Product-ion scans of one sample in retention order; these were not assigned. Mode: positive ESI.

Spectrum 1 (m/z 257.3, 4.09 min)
strong (>30%): 157.2 156.2 92.1 108.2 93.1 257.3 109.2
medium (5-30%): 101.1 158.2

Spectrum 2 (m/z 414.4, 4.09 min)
strong (>30%): 373.3 156.2 164.2 309.3 345.3 173.5 247.2
medium (5-30%): 263.2 386.4 374.3 108.2 92.1 265.3 165.2

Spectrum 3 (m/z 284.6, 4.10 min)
strong (>30%): 284.6
medium (5-30%): 89.1 90.2 134.2 133.2 173.5 69.1 95.2 146.9 146.8 57.1 72.9 146.8
weak (<5%): 98.9

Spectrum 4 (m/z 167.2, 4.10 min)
strong (>30%): 85.0 57.1 75.1
medium (5-30%): 103.1 149.2 121.1 79.1 107.2 109.2 167.3 149.2 79.6 57.0 167.2

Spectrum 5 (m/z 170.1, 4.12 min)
strong (>30%): 115.1 129.1 56.0 170.3
medium (5-30%): 97.1 147.1 93.1 170.2 147.1 129.1 138.1 92.1 88.0
weak (<5%): 154.1

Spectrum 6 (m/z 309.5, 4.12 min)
strong (>30%): 59.1
medium (5-30%): 117.2 137.2 146.8 173.5 101.2 173.5 83.6 73.8 146.9 65.7 77.6 80.6
weak (<5%): 146.9

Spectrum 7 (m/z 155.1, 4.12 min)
strong (>30%): 114.1 73.0 91.0 132.1 155.3 73.1
medium (5-30%): 114.2 109.1 155.1 55.1
weak (<5%): 83.2 95.1 127.2 108.2

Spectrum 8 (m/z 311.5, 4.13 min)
strong (>30%): 161.3 311.5 209.3 135.2 237.3
medium (5-30%): 255.4 270.5 177.2 146.8 311.5 293.5 146.8 146.9 173.5

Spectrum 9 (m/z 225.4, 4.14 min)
strong (>30%): 118.1 225.4 225.4 162.1 114.1
medium (5-30%): 85.0 100.2 117.1 144.1 166.2 100.1 142.1 93.2 94.2

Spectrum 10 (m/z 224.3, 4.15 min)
strong (>30%): 114.1 224.4 160.1 132.1 93.2 142.1
medium (5-30%): 165.2 121.2 79.1 73.0 155.1 91.1 156.1 183.2

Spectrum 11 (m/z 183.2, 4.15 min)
strong (>30%): 85.0 118.1 117.1
medium (5-30%): 173.5 103.1 121.1 167.3 144.1 121.1 149.2 100.1 74.9 178.7 114.1

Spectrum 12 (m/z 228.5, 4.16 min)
strong (>30%): 228.5
medium (5-30%): 120.1 164.1 126.1 115.1 95.2 56.0 164.1 119.1 173.5 187.1 228.3 146.8
weak (<5%): 165.1

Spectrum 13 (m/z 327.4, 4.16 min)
strong (>30%): 74.2 99.1
medium (5-30%): 173.5 283.2 227.1 175.2
weak (<5%): 75.2

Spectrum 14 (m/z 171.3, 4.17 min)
strong (>30%): 171.3 72.1 89.2
medium (5-30%): 55.1 83.2 149.1 126.1
weak (<5%): 108.1 97.1 57.1

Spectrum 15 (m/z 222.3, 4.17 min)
strong (>30%): 222.3 58.1 112.1 119.2 178.3 135.2
medium (5-30%): 140.1 91.1 163.2 173.5 222.4 158.1 141.1 118.1

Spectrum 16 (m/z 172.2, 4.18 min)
strong (>30%): 149.1 126.1 108.1 131.1
medium (5-30%): 72.0 90.0 172.2 172.3 131.2 89.2 172.3 172.3 73.0 72.1

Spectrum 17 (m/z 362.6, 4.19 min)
strong (>30%): 232.3 250.3
medium (5-30%): 173.5 233.3 149.2 251.3 251.3 105.1 146.9 117.7 204.3 100.2 82.5 300.6

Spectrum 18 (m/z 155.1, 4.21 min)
strong (>30%): 114.1 155.3 73.0 91.0 132.1 73.1 114.2
medium (5-30%): 109.1 55.1 155.1 67.1 95.1 54.1
weak (<5%): 93.0

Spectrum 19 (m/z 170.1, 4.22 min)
strong (>30%): 115.1 129.1 56.0 97.1
medium (5-30%): 170.3 147.1 129.1 170.3 170.2
weak (<5%): 71.0 106.1 93.1 138.1 88.0

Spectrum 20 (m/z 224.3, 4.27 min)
strong (>30%): 114.1 224.4 160.1 132.1 93.2 142.1 165.2
medium (5-30%): 121.2 79.1 155.1 58.1 73.0 183.2 91.1

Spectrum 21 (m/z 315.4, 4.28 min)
strong (>30%): 149.2
medium (5-30%): 105.1 173.5 150.2

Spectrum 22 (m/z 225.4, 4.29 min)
strong (>30%): 118.1 225.4 225.4 114.1 162.1 85.0 117.1 93.2
medium (5-30%): 100.2 94.2 166.2 144.1 162.2 142.1

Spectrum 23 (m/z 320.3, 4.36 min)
strong (>30%): 105.1 252.2 207.2
medium (5-30%): 208.2 179.2 235.2 280.3 196.2 234.2 253.3 224.2 279.4 275.3 206.2

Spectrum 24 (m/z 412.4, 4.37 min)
strong (>30%): 325.4 208.2 310.3
medium (5-30%): 118.2 328.4 282.3 207.2 268.3 323.4 343.4 296.4 341.4 219.2 179.2

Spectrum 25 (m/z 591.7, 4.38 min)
strong (>30%): 328.4 412.4 340.4
medium (5-30%): 413.4 329.4 310.3 341.4 324.4 296.4 323.4 282.3 325.4 368.4 219.2

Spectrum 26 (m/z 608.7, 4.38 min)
strong (>30%): 412.4 310.3 340.4 328.4
medium (5-30%): 413.4 324.4 341.4 311.4 296.4 173.5 282.3 329.4 207.2 368.4

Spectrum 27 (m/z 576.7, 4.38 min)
strong (>30%): 397.5 254.3 415.5 210.3
medium (5-30%): 398.5 416.5 327.4 236.3 228.3 438.5 277.3 173.5 272.3 345.5

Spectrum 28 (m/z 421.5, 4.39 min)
strong (>30%): 319.4 260.3 105.1 118.2 234.3 216.2 363.4 333.4
medium (5-30%): 345.4 311.4 320.4 421.5 364.4 246.3

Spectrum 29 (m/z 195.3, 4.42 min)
strong (>30%): 138.2 140.2 139.2
medium (5-30%): 110.2 173.5 114.1 69.1 139.2 73.0 111.2 173.5 91.0 115.1 95.2

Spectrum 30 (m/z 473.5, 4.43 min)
strong (>30%): 383.4 355.4 268.3
medium (5-30%): 384.5 235.2 267.3 234.2 356.4 194.3 179.2 207.2 358.4 253.3 271.3

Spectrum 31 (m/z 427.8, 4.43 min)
strong (>30%): 129.2 85.2 147.2 111.2 71.2 101.2 269.5
medium (5-30%): 83.1 173.5 287.5 126.4 81.2
weak (<5%): 124.9 131.2

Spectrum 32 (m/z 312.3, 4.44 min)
strong (>30%): 194.3
medium (5-30%): 193.3 312.6 105.1 210.3 312.5 157.2 173.5 312.4 139.2 156.2 161.3 162.3
weak (<5%): 136.2

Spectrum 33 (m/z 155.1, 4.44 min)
strong (>30%): 114.1 155.3 73.0 91.0 73.1
medium (5-30%): 132.1 114.2 109.1 55.1 146.8 83.2 155.1 155.2 67.1

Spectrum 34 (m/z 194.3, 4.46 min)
strong (>30%): 138.2
medium (5-30%): 194.3 135.2 110.2 173.5 194.3 112.1 149.2
weak (<5%): 165.0 59.3 52.6 57.8 80.2 72.1

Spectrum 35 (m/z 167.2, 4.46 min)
strong (>30%): 85.0 57.1
medium (5-30%): 75.1 103.1 149.2 107.2 103.1 167.3 57.0 79.1 121.1 146.9 146.9 93.2

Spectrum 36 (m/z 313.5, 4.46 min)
strong (>30%): 91.1 149.2
medium (5-30%): 173.5 195.3 313.5 313.6 206.2 95.2 105.1 126.3 283.0 229.3 147.5 110.4

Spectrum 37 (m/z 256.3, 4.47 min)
strong (>30%): 156.2 108.2 92.1
medium (5-30%): 256.3 110.2 101.1 256.5

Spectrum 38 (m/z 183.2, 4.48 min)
strong (>30%): 114.1 132.1
medium (5-30%): 119.1 73.0 160.1 57.0 91.0 142.1 155.1 173.5 183.4 60.0 142.1
weak (<5%): 183.2

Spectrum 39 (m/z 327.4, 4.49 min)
strong (>30%): 327.4 99.1
medium (5-30%): 233.3 251.3 153.2 175.2 95.1 173.5 152.2
weak (<5%): 95.1 327.6 161.3 229.3 171.2

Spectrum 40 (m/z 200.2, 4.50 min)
strong (>30%): 115.1 56.0
medium (5-30%): 159.1 136.1 154.1 138.1 177.1 91.0 73.0 126.1
weak (<5%): 200.3 97.1 118.1

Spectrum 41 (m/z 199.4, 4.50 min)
strong (>30%): 115.1 74.2 56.0 136.1 159.1
medium (5-30%): 97.1 199.4 100.2 91.0 154.1 73.0 108.1 129.1 158.3

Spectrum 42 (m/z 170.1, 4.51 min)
strong (>30%): 115.1 129.1 56.0
medium (5-30%): 147.1 170.3 138.1 170.2 93.1 97.1 147.1
weak (<5%): 170.1

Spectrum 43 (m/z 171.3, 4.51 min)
strong (>30%): 171.3 72.1 89.2
medium (5-30%): 55.1 83.2 131.1 149.1 108.1 70.1
weak (<5%): 90.0

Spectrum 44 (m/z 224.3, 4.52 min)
strong (>30%): 114.1 224.4 93.2 132.1 160.1 165.2 142.1
medium (5-30%): 121.2 79.1 155.1 183.2 73.0 58.1 91.1

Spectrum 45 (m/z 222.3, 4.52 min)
strong (>30%): 222.3 58.1 119.2 112.1 178.3 135.2
medium (5-30%): 91.1 163.2 140.1 222.4 118.2 158.1 222.4 163.2

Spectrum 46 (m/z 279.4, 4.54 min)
strong (>30%): 220.3 173.5 219.3 150.2
medium (5-30%): 173.5 149.2 279.0 192.6 137.2 57.2 69.9 143.9 63.2 161.7

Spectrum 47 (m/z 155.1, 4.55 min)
strong (>30%): 155.3 73.1 73.0 91.0 114.1 114.2 132.1
medium (5-30%): 55.1 109.1 155.1 155.2
weak (<5%): 90.1 108.9 60.1

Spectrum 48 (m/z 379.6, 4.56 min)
strong (>30%): 251.3 233.3 250.3 232.3
medium (5-30%): 194.3 71.2 252.3 234.3 146.8 105.1 282.2 363.7 195.3
weak (<5%): 107.6

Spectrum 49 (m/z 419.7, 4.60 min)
strong (>30%): 149.2 71.2 85.2
medium (5-30%): 173.5 171.3 250.3 402.6
weak (<5%): 150.2

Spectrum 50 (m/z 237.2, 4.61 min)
strong (>30%): 196.3 173.1
medium (5-30%): 195.3 139.2 138.2 127.1 170.1 150.1 214.1 87.1 155.1 173.5 56.0 59.1

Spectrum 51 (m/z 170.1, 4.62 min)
strong (>30%): 115.1 129.1
medium (5-30%): 170.3 56.0 147.1 138.1 147.1 170.1 170.2 97.1
weak (<5%): 106.1 91.1 170.3 93.1

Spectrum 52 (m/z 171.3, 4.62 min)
strong (>30%): 171.3 72.1 89.2
medium (5-30%): 55.1 83.2 131.1 149.1
weak (<5%): 72.0 130.3 108.1

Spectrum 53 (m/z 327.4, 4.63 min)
strong (>30%): 327.4 99.1 89.1 133.2
medium (5-30%): 233.3 153.2 175.2 251.3 95.1 177.3 327.5 173.5 95.1 152.2

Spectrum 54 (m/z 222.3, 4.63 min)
strong (>30%): 222.3 112.1 58.1 119.2 178.3 91.1 135.2
medium (5-30%): 140.1 163.2 158.1 130.1 118.2 222.4 113.1

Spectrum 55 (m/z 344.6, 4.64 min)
strong (>30%): 89.1 133.2 327.5
medium (5-30%): 177.3 227.1 328.5 281.1
weak (<5%): 173.5 173.5 221.4

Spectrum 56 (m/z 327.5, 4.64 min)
strong (>30%): 327.4 99.1 89.1
medium (5-30%): 233.3 133.2 175.2 153.2 251.3 173.5 95.1 228.3 215.2 95.1 327.6

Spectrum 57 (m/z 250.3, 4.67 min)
strong (>30%): 232.3 250.3 105.1 204.3
medium (5-30%): 227.2 173.5 204.1 177.2 99.1 152.2 203.3 124.1 168.1 250.4

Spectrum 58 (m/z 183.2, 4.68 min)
strong (>30%): 114.1 132.1 119.1
medium (5-30%): 73.0 142.1 160.1 155.1 183.4 57.0 91.0 60.0 173.5 142.1 81.2

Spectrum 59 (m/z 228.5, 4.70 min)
strong (>30%): 228.5
medium (5-30%): 164.1 120.1 56.0 164.1 115.1 126.1 119.1 57.1 187.1 173.5 228.3 114.1 91.0

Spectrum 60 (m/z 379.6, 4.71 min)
strong (>30%): 251.3 233.3 250.3 232.3
medium (5-30%): 115.2 89.1 173.5 71.2 105.1 178.7 175.4 302.4 109.1 136.5

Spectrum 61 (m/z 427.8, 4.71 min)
strong (>30%): 129.2 85.2 71.2 147.2 111.2 101.2 269.5
medium (5-30%): 173.5 287.5 83.1 76.6 370.8
weak (<5%): 343.1 318.3

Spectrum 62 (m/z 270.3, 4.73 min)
strong (>30%): 115.1 156.2 270.3 108.2
medium (5-30%): 173.5 270.5 92.1 229.5 57.1 110.2 242.5 206.9 120.7 226.0

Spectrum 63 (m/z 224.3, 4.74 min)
strong (>30%): 224.4 114.1 93.2 160.1 132.1 165.2 142.1
medium (5-30%): 121.2 79.1 155.1 58.1 183.2 91.1 73.0

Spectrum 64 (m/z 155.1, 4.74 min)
strong (>30%): 155.3 114.1 91.0 73.1 73.0 114.2
medium (5-30%): 132.1 55.1 109.2 155.2 73.9 109.1 140.4 52.3

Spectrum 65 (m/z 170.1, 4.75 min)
strong (>30%): 115.1 129.1 170.3
medium (5-30%): 147.1 56.0 138.1 170.2 170.1 97.1 147.1 170.3 55.1 129.1 93.1

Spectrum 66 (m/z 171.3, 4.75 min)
strong (>30%): 171.3 72.1 89.2
medium (5-30%): 55.1 83.2 131.1 149.1 108.1
weak (<5%): 130.3 70.1

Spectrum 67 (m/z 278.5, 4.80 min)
strong (>30%): 219.3 278.5 166.3 149.2 151.2
medium (5-30%): 214.1 201.2 170.1 173.5 237.2

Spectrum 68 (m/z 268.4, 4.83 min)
strong (>30%): 87.1 89.1 131.2 175.3 133.2 251.4
medium (5-30%): 268.4 59.1 177.3 173.5 103.2 173.5 165.3 163.3

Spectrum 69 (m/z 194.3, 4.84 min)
strong (>30%): 194.3 135.2
medium (5-30%): 58.1 149.2 173.5 112.1 138.2 107.2 130.1 71.0 112.1 71.0 130.1
weak (<5%): 194.3

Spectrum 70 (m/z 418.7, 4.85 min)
strong (>30%): 149.2 201.3 71.2 401.6 85.2
medium (5-30%): 129.2 147.2 183.3 111.2 173.5 101.2 173.5 329.5 105.9

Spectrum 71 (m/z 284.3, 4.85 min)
strong (>30%): 284.3 184.2 100.1 101.1 148.2
medium (5-30%): 120.2 136.2 284.6 93.1 65.1 138.2 108.2 168.2

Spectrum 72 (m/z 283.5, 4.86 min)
strong (>30%): 184.2 100.1 101.1 148.2
medium (5-30%): 120.2 136.2 93.1 65.1 168.2 138.2 283.5 108.2

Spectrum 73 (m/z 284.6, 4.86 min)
strong (>30%): 184.2 284.3 100.1 101.1 120.2 148.2
medium (5-30%): 284.6 136.2 65.1 93.1 185.2 168.2 108.2 138.2

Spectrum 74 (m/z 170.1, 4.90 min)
strong (>30%): 131.1 149.1 108.1 90.0
medium (5-30%): 72.0 126.1 93.1 131.2 72.1 73.0 75.1 89.2 109.2 90.2

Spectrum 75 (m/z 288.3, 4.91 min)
strong (>30%): 156.2 101.1 108.2
medium (5-30%): 288.3 92.1 133.2 256.3 181.2 110.2

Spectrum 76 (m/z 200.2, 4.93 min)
strong (>30%): 115.1 56.0
medium (5-30%): 159.1 136.1 154.1 138.1 177.1 91.0 129.1 73.0 126.1
weak (<5%): 108.1

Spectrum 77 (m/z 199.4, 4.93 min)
strong (>30%): 115.1 74.2 56.0 136.1
medium (5-30%): 159.1 199.4 97.1 100.2 73.0 91.0 108.1 129.1 154.1 158.3

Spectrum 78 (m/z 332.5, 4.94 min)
strong (>30%): 149.2
medium (5-30%): 173.5 105.1 99.1 332.5 251.3 82.6 76.2
weak (<5%): 150.2 256.6 162.6 254.8 72.5 215.3

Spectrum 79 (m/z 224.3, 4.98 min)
strong (>30%): 224.4 114.1 93.2 160.1 132.1 165.2 142.1
medium (5-30%): 121.2 79.1 155.1 58.1 183.2 73.0 91.1

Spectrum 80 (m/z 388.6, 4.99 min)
strong (>30%): 89.1 133.2 371.6
medium (5-30%): 177.3 173.5 372.6 129.2 147.2 173.5 111.2
weak (<5%): 327.5 388.6 283.5

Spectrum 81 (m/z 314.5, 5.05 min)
strong (>30%): 149.2 103.2 59.1 297.5 89.1
medium (5-30%): 133.2 105.1 279.5 147.2 173.5 297.5 273.5 173.5 95.2

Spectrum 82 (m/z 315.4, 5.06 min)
strong (>30%): 149.2
medium (5-30%): 105.1 173.5

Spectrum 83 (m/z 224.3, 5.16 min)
strong (>30%): 224.4 114.1 93.2 160.1 132.1 165.2 142.1
medium (5-30%): 121.2 79.1 183.2 155.1 58.1 91.1 73.0

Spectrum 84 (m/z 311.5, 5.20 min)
strong (>30%): 137.2
medium (5-30%): 161.3 266.4 209.3 311.5 135.2 237.3 142.2 270.5 173.5
weak (<5%): 113.2

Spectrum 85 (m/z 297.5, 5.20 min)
strong (>30%): 137.2 256.5
medium (5-30%): 279.5 173.5 266.4 142.2 95.2 161.3 83.2 175.3 81.2 209.3 109.2 87.1

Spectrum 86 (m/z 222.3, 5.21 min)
strong (>30%): 222.3 58.1 119.2 178.3 135.2 112.1
medium (5-30%): 163.2 91.1 140.1 222.4 173.5 158.1 163.2 130.1

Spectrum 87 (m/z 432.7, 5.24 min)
strong (>30%): 89.1 415.7 133.2
medium (5-30%): 177.3 416.7 432.7 173.5 221.4 87.1
weak (<5%): 283.5 371.6 134.2

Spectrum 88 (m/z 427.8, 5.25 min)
strong (>30%): 129.2 85.2 147.2 101.2 111.2 71.2 269.5
medium (5-30%): 173.5 173.5 287.5 130.2 207.1 362.0 125.0

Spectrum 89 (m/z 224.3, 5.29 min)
strong (>30%): 114.1 224.4 142.1 93.2 165.2
medium (5-30%): 121.2 160.1 79.1 132.1 58.1 91.1 57.0 60.1 98.1

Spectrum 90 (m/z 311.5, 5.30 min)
strong (>30%): 137.2
medium (5-30%): 266.4 209.3 135.2 161.3 237.3 142.2 311.5 270.5 173.5
weak (<5%): 255.4 89.1

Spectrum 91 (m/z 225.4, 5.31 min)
strong (>30%): 118.1 225.4 225.4 162.1 117.1 94.2 166.2 114.1 85.0
medium (5-30%): 141.1 93.2 173.5 100.2 162.2

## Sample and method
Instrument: Orbitrap ID-X
Sample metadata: method: Orbitrap ID-X, positive mode, MS2; run type: pooled QC
Project: DOM Interlab-LCMS 2021 - lab13
Keywords: DOM, Interlab study
